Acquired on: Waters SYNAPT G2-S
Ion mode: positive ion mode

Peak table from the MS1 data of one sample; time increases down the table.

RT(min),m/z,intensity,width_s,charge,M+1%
11.00,206.066,1.2e2,23,-,-
11.06,180.113,3.3e2,51,-,-
11.06,289.127,3.2e2,23,-,-
11.06,277.105,3.0e2,159,-,-
11.06,361.245,2.7e2,83,-,-
11.06,191.104,2.3e2,44,-,-
11.06,214.112,2.3e2,88,-,-
11.06,182.057,2.3e2,39,-,-
11.06,771.603,2.2e2,31,-,-
11.06,612.182,1.8e2,36,-,-
11.06,231.251,1.7e2,28,-,-
11.06,786.815,1.5e2,55,-,-
11.06,299.219,1.4e2,36,-,-
11.11,335.220,3.3e2,88,-,-
11.11,134.071,3.0e2,51,-,-
11.11,184.112,3.0e2,134,-,-
11.11,279.158,2.1e2,91,-,-
11.11,175.123,2.0e2,31,-,-
11.11,267.121,1.9e2,67,-,-
11.11,329.208,1.8e2,23,-,-
11.19,457.270,1.3e3,16,1,33
11.19,207.097,3.5e2,24,-,-
11.19,166.109,3.4e2,67,-,-
11.19,136.087,3.4e2,131,-,-
11.19,231.144,3.2e2,59,-,-
11.19,770.850,3.0e2,52,-,-
11.19,421.331,2.8e2,31,-,-
11.19,229.069,2.6e2,20,-,-
11.19,225.111,2.5e2,49,-,-
11.19,309.170,2.4e2,52,-,-
11.19,271.115,2.3e2,91,-,-
11.19,291.192,2.2e2,72,-,-
11.19,289.178,1.7e2,39,-,-
11.19,202.079,1.6e2,20,-,-
11.19,231.135,1.5e2,43,-,-
11.25,498.906,3.9e2,34,-,-
11.25,261.147,2.7e2,36,-,-
11.25,171.062,2.7e2,47,-,-
11.25,175.034,2.4e2,87,-,-
11.25,293.134,1.7e2,31,-,-
11.25,750.793,1.4e2,36,-,-
11.33,261.145,2.6e2,91,-,-
11.33,337.235,2.1e2,36,-,-
11.33,325.199,2.0e2,16,-,-
11.33,211.094,2.0e2,47,-,-
11.33,302.143,1.8e2,23,-,-
11.33,405.171,1.7e2,32,-,-
11.33,113.070,1.7e2,51,-,-
11.33,136.076,1.6e2,47,-,-
11.33,122.071,1.5e2,91,-,-
11.33,474.940,1.3e2,36,-,-
11.38,231.121,5.4e2,103,-,-
11.38,329.156,2.9e2,39,-,-
11.38,269.136,2.4e2,39,-,-
11.38,316.180,1.9e2,44,-,-
11.46,178.134,3.8e2,52,-,-
11.46,221.076,3.3e2,75,-,-
11.46,136.088,2.8e2,24,-,-
11.46,175.098,2.8e2,55,-,-
11.46,703.546,2.5e2,51,-,-
11.46,369.300,2.3e2,39,-,-
11.46,692.838,2.3e2,91,-,-
11.46,327.252,2.1e2,70,-,-
11.46,360.363,1.9e2,36,-,-
11.46,206.068,1.9e2,44,-,-
11.46,149.071,1.9e2,78,-,-
11.52,357.146,1.2e3,28,1,18
11.52,329.192,3.3e2,28,-,-
11.52,356.283,3.0e2,32,-,-
11.52,199.095,2.1e2,55,-,-
11.52,153.065,1.8e2,36,-,-
11.52,181.134,1.6e2,34,-,-
11.57,189.113,4.4e2,72,-,-
11.57,361.147,4.4e2,98,-,-
11.57,702.868,3.7e2,24,-,-
11.57,350.260,2.9e2,47,-,-
11.57,259.153,2.9e2,24,-,-
11.57,634.870,2.6e2,43,-,-
11.57,399.306,2.6e2,55,-,-
11.57,779.145,2.4e2,24,-,-
11.57,377.207,2.3e2,55,-,-
11.57,158.191,2.2e2,52,-,-
11.57,311.928,2.0e2,24,-,-
11.57,289.124,1.8e2,34,-,-
11.57,719.520,1.8e2,47,-,-
11.65,640.443,5.4e2,20,2,125
11.65,436.857,3.2e2,134,-,-
11.65,190.134,2.2e2,24,-,-
11.65,684.200,2.0e2,55,-,-
11.65,244.124,2.0e2,34,-,-
11.65,379.914,2.0e2,28,-,-
11.65,141.102,1.8e2,39,-,-
11.65,232.130,1.6e2,40,-,-
11.65,781.146,1.4e2,31,-,-
11.65,389.248,1.4e2,31,-,-
11.71,130.065,4.5e2,86,-,-
11.71,149.107,4.0e2,83,-,-
11.71,758.222,3.6e2,32,1,68
11.71,326.378,2.1e2,83,-,-
11.79,355.154,4.8e2,24,-,-
11.79,147.092,3.4e2,36,-,-
11.79,299.181,3.1e2,34,-,-
11.79,152.107,2.9e2,80,-,-
11.79,399.311,2.4e2,47,-,-
11.79,178.159,2.1e2,68,-,-
11.79,242.285,1.3e2,36,-,-
11.79,121.088,1.2e2,52,-,-
11.84,271.152,8.5e2,242,-,-
11.84,255.120,5.2e2,175,-,-
11.84,229.106,3.7e2,32,-,-
11.84,227.128,3.6e2,32,-,-
11.84,759.218,3.6e2,39,1,65
11.84,624.846,3.2e2,78,-,-
11.84,174.102,2.1e2,43,-,-
11.84,368.423,1.6e2,63,-,-
11.84,272.190,1.6e2,32,-,-
11.84,206.129,1.6e2,31,-,-
11.84,449.195,1.3e2,44,-,-
11.92,229.104,4.9e2,28,-,-
11.92,274.171,4.7e2,150,-,-
11.92,368.872,4.2e2,122,-,-
11.92,156.081,3.0e2,95,-,-
11.92,232.170,2.6e2,98,-,-
11.92,299.146,2.1e2,55,-,-
11.98,123.092,1.5e3,230,-,-
11.98,227.126,4.9e2,36,-,-
11.98,221.162,3.5e2,28,-,-
11.98,359.206,3.2e2,20,-,-
11.98,231.084,3.0e2,31,-,-
11.98,469.321,2.9e2,15,-,-
11.98,219.110,2.2e2,83,-,-
11.98,422.883,2.0e2,39,-,-
11.98,163.087,2.0e2,36,-,-
11.98,263.163,1.7e2,51,-,-
12.04,666.985,3.4e2,11,-,-
12.04,410.853,2.6e2,72,-,-
12.04,122.071,2.6e2,31,-,-
12.04,259.094,2.4e2,72,-,-
12.04,165.102,2.4e2,52,-,-
12.04,206.192,2.2e2,107,-,-
12.04,272.153,1.9e2,39,-,-
12.04,395.890,1.7e2,47,-,-
12.04,271.116,1.6e2,62,-,-
12.11,194.128,3.3e2,59,-,-
12.11,293.176,3.2e2,21,-,-
12.11,294.939,2.4e2,21,-,-
12.11,661.456,2.0e2,21,-,-
12.11,181.108,1.7e2,47,-,-
12.17,137.108,7.5e2,246,-,-
12.17,150.128,4.5e2,68,-,-
12.17,305.156,4.4e2,158,-,-
12.17,153.102,4.2e2,51,-,-
12.17,153.114,3.8e2,60,-,-
12.17,191.129,3.3e2,99,-,-
12.17,138.091,2.9e2,59,-,-
12.17,252.196,2.1e2,43,-,-
12.25,136.112,8.2e2,127,-,-
12.25,354.284,6.9e2,70,-,-
12.25,144.081,6.9e2,87,-,-
12.25,118.088,4.7e2,36,-,-
12.25,287.144,3.1e2,23,-,-
12.25,342.868,2.4e2,86,-,-
12.25,286.310,1.6e2,39,-,-
12.30,187.095,7.3e2,123,-,-
12.30,771.609,4.0e2,59,-,-
12.30,469.331,3.2e2,21,-,-
12.30,175.034,2.6e2,40,-,-
12.30,188.129,2.6e2,55,-,-
12.30,427.845,2.0e2,36,-,-
12.30,210.084,1.7e2,32,-,-
12.30,141.102,1.6e2,55,-,-
12.38,447.902,3.7e2,103,-,-
12.38,217.134,2.0e2,31,-,-
12.38,299.186,1.3e2,20,-,-
12.44,230.248,8.5e2,111,-,-
12.44,373.218,4.3e2,23,-,-
12.44,124.076,2.3e2,55,-,-
12.50,696.007,3.5e2,15,-,-
12.50,772.618,2.8e2,28,-,-
12.50,172.153,2.8e2,67,-,-
12.50,138.055,2.8e2,75,-,-
12.50,257.098,2.7e2,60,-,-
12.50,177.139,2.3e2,52,-,-
12.50,100.076,2.3e2,67,-,-
12.57,467.206,1.4e3,20,1,23
12.57,158.097,8.6e2,237,-,-
12.57,631.111,7.5e2,16,-,-
12.57,218.923,3.1e2,32,-,-
12.57,252.122,2.1e2,28,-,-
12.57,311.147,1.7e2,31,-,-
12.57,214.112,1.6e2,55,-,-
12.57,429.240,1.5e2,36,-,-
12.63,304.300,3.8e2,39,-,-
12.63,287.146,3.5e2,63,-,-
12.63,190.134,2.7e2,52,-,-
12.63,745.594,2.4e2,55,-,-
12.63,123.100,2.1e2,39,-,-
12.63,389.252,2.1e2,31,-,-
12.63,184.113,2.1e2,43,-,-
12.63,368.427,2.0e2,23,-,-
12.63,177.102,1.9e2,94,-,-
12.63,842.769,1.9e2,23,-,-
12.63,220.206,1.7e2,36,-,-
12.63,159.092,1.6e2,47,-,-
12.63,228.231,1.4e2,32,-,-
12.63,287.182,1.3e2,28,-,-
12.71,399.178,6.2e2,16,-,-
12.71,317.136,6.1e2,39,-,-
12.71,241.177,3.3e2,122,-,-
12.71,313.159,3.0e2,23,-,-
12.71,175.084,2.9e2,43,-,-
12.71,279.157,2.9e2,36,-,-
12.71,308.207,2.3e2,142,-,-
12.71,222.149,1.1e2,39,-,-
12.77,175.132,3.8e2,88,-,-
12.77,136.076,3.6e2,28,-,-
12.77,127.087,2.9e2,16,-,-
12.77,302.078,2.8e2,32,-,-
12.77,151.097,2.4e2,88,-,-
12.77,413.321,2.0e2,28,-,-
12.77,399.248,1.9e2,28,-,-
12.77,158.191,1.7e2,20,-,-
12.77,303.140,1.7e2,52,-,-
12.77,162.128,1.6e2,36,-,-
12.84,371.162,1.2e3,44,1,25
12.84,110.072,7.0e2,127,-,-
12.84,163.098,5.9e2,124,-,-
12.84,109.076,5.5e2,67,-,-
12.84,387.137,3.4e2,11,-,-
12.84,280.097,2.6e2,40,-,-
12.84,269.138,2.5e2,47,-,-
12.84,150.977,1.9e2,55,-,-
12.84,243.084,1.6e2,55,-,-
12.84,202.136,1.3e2,24,-,-
12.90,199.095,4.5e2,36,-,-
12.90,245.136,4.1e2,72,-,-
12.90,180.102,3.6e2,68,-,-
12.90,151.123,3.4e2,103,-,-
12.90,208.112,1.9e2,55,-,-
12.96,201.074,1.2e3,103,-,-
12.96,125.091,8.2e2,230,-,-
12.96,136.048,3.0e2,91,-,-
12.96,291.194,2.5e2,72,-,-
12.96,192.139,2.3e2,44,-,-
12.96,155.118,1.4e2,31,-,-
13.04,301.141,1.7e3,39,-,-
13.04,311.255,1.2e3,56,-,-
13.04,174.128,1.0e3,114,-,-
13.04,218.108,6.9e2,250,-,-
13.04,167.080,4.1e2,40,-,-
13.04,150.092,3.7e2,91,-,-
13.04,337.237,3.4e2,67,-,-
13.04,166.109,2.0e2,52,-,-
13.09,335.125,1.6e3,24,-,-
13.09,301.139,1.4e3,24,-,-
13.09,185.115,9.3e2,28,-,-
13.09,339.159,8.9e2,33,-,-
13.09,255.121,5.6e2,24,-,-
13.09,393.297,5.0e2,24,-,-
13.09,189.111,3.7e2,24,-,-
13.09,309.203,3.6e2,51,-,-
13.09,194.129,3.4e2,28,-,-
13.09,262.113,3.2e2,36,-,-
13.09,221.163,3.2e2,44,-,-
13.09,429.319,3.2e2,64,-,-
13.09,313.235,3.0e2,51,-,-
13.09,221.114,2.5e2,52,-,-
13.17,339.156,1.2e3,20,-,-
13.17,102.128,1.1e3,16,-,-
13.17,165.113,1.1e3,28,-,-
13.17,213.146,9.4e2,44,-,-
13.17,441.295,8.9e2,40,-,-
13.17,331.208,7.8e2,246,-,-
13.17,293.173,6.4e2,41,-,-
13.17,251.126,3.8e2,52,-,-
13.17,427.845,3.3e2,16,-,-
13.23,107.967,1.9e3,75,-,-
13.23,144.982,1.7e3,28,-,-
13.23,257.136,1.5e3,246,-,-
13.23,213.110,1.4e3,242,-,-
13.23,105.954,1.3e3,28,-,-
13.23,128.143,1.3e3,20,-,-
13.23,218.920,1.3e3,16,-,-
13.23,705.130,1.3e3,16,-,-
13.23,239.090,9.3e2,41,-,-
13.23,410.855,9.2e2,13,-,-
13.23,146.980,8.3e2,28,-,-
13.23,252.876,8.1e2,25,-,-
13.23,317.119,7.6e2,33,-,-
13.23,178.122,7.1e2,20,-,-
13.23,273.095,5.6e2,90,-,-
13.23,453.850,4.9e2,16,-,-
13.23,175.954,4.8e2,33,-,-
13.23,369.887,4.8e2,24,-,-
13.23,177.113,4.7e2,33,-,-
13.23,505.860,4.0e2,13,-,-
13.23,237.110,3.8e2,13,-,-
13.23,283.223,2.5e2,21,-,-
13.23,153.066,2.4e2,75,-,-
13.31,148.087,1.2e3,123,-,-
13.31,271.165,1.1e3,15,-,-
13.31,231.123,1.1e3,16,-,-
13.31,166.098,9.4e2,64,-,-
13.31,429.239,4.3e2,20,-,-
13.31,121.040,3.9e2,80,-,-
13.31,134.071,3.5e2,100,-,-
13.31,149.083,3.2e2,122,-,-
13.37,206.140,4.7e2,28,-,-
13.37,149.024,2.3e2,43,-,-
13.42,122.964,1.4e3,20,-,-
13.42,137.964,1.3e3,16,-,-
13.42,133.064,1.2e3,28,-,-
13.42,238.884,1.0e3,16,-,-
13.42,156.890,9.2e2,16,-,-
13.50,184.886,3.9e2,20,-,-
13.50,220.112,3.5e2,20,-,-
13.50,127.957,1.9e2,36,-,-
13.50,110.976,1.9e2,24,-,-
13.56,139.963,3.0e2,40,-,-
13.56,154.967,2.6e2,21,-,-
13.64,116.975,1.1e3,44,-,-
13.64,111.969,8.9e2,36,-,-
13.64,230.890,7.5e2,47,-,-
13.64,160.965,5.3e2,32,-,-
13.64,138.959,4.0e2,20,-,-
13.64,115.979,3.1e2,31,-,-
13.64,101.986,2.8e2,36,-,-
13.64,138.966,2.8e2,39,-,-
13.70,237.934,1.2e3,42,-,-
13.70,279.865,8.5e2,28,-,-
13.70,135.992,7.4e2,32,-,-
13.70,114.962,6.1e2,39,-,-
13.70,149.955,5.2e2,15,-,-
13.70,150.915,4.6e2,31,-,-
13.70,127.980,3.8e2,31,-,-
13.70,112.979,3.5e2,32,-,-
13.70,186.956,2.6e2,23,-,-
13.77,130.967,1.7e3,47,-,-
13.77,167.917,1.6e3,55,-,-
13.77,131.951,1.2e3,32,-,-
13.77,172.977,1.2e3,32,-,-
13.77,201.887,8.2e2,47,-,-
13.77,124.956,7.7e2,39,-,-
13.77,247.893,7.6e2,23,-,-
13.77,102.013,7.1e2,51,-,-
13.77,307.860,6.3e2,31,-,-
13.77,192.932,4.5e2,28,-,-
13.77,219.898,4.3e2,36,-,-
13.77,303.883,4.0e2,32,-,-
13.77,312.841,2.5e2,47,-,-
13.77,129.982,2.4e2,28,-,-
13.77,337.857,2.1e2,24,-,-
13.83,142.966,1.8e3,31,-,-
13.83,114.971,1.6e3,47,-,-
13.83,196.912,8.9e2,51,-,-
13.83,197.912,5.1e2,34,-,-
13.83,194.928,5.0e2,28,-,-
13.83,173.983,5.0e2,42,-,-
13.83,234.862,4.5e2,36,-,-
13.83,193.931,4.3e2,24,-,-
13.83,133.912,4.1e2,31,-,-
13.83,130.008,3.8e2,31,-,-
13.83,411.755,3.4e2,23,-,-
13.83,258.887,3.2e2,47,-,-
13.83,217.859,3.0e2,28,-,-
13.83,216.934,2.2e2,34,-,-
13.83,185.892,2.1e2,31,-,-
13.89,191.940,1.7e3,55,-,-
13.89,179.917,7.6e2,63,-,-
13.89,262.858,7.4e2,42,-,-
13.89,275.889,5.8e2,31,-,-
13.89,276.885,5.4e2,47,-,-
13.89,197.908,5.4e2,39,-,-
13.89,286.921,5.2e2,47,-,-
13.89,322.889,4.1e2,47,-,-
13.89,138.962,3.6e2,31,-,-
13.89,117.960,2.6e2,24,-,-
13.89,213.888,2.2e2,43,-,-
13.89,234.921,1.8e2,34,-,-
13.89,140.972,1.6e2,20,-,-
13.96,287.919,4.0e2,20,-,-
13.96,218.868,3.0e2,32,-,-
13.96,158.002,2.0e2,58,-,-
13.96,410.819,1.3e2,61,-,-
14.02,145.930,5.1e2,40,-,-
14.02,210.937,2.5e2,20,-,-
14.02,255.944,2.5e2,36,-,-
14.02,217.895,2.5e2,19,-,-
14.02,115.939,1.6e2,36,-,-
14.02,155.962,1.6e2,42,-,-
14.02,386.897,1.4e2,36,-,-
14.02,118.976,1.3e2,36,-,-
14.10,165.922,1.8e2,39,-,-
14.10,135.946,1.2e2,23,-,-
14.10,339.899,1.1e2,31,-,-
14.23,202.894,2.4e2,39,-,-
14.23,227.947,2.1e2,39,-,-
14.23,210.930,2.1e2,24,-,-
14.23,106.992,1.7e2,61,-,-
14.23,168.925,9.9e1,16,-,-
14.29,287.915,2.6e2,38,-,-
14.29,184.943,1.4e2,24,-,-
14.35,238.937,2.1e2,42,-,-
14.35,246.907,1.9e2,35,-,-
14.35,177.957,1.8e2,19,-,-
14.35,128.952,1.4e2,46,-,-
14.35,325.863,9.6e1,22,-,-
14.42,119.090,1.7e2,51,-,-
14.42,295.872,1.5e2,27,-,-
14.48,275.879,2.6e2,38,-,-
14.48,207.099,1.2e2,27,-,-
14.48,182.077,1.2e2,35,-,-
14.55,212.937,1.3e2,30,-,-
14.60,127.970,1.5e2,27,-,-
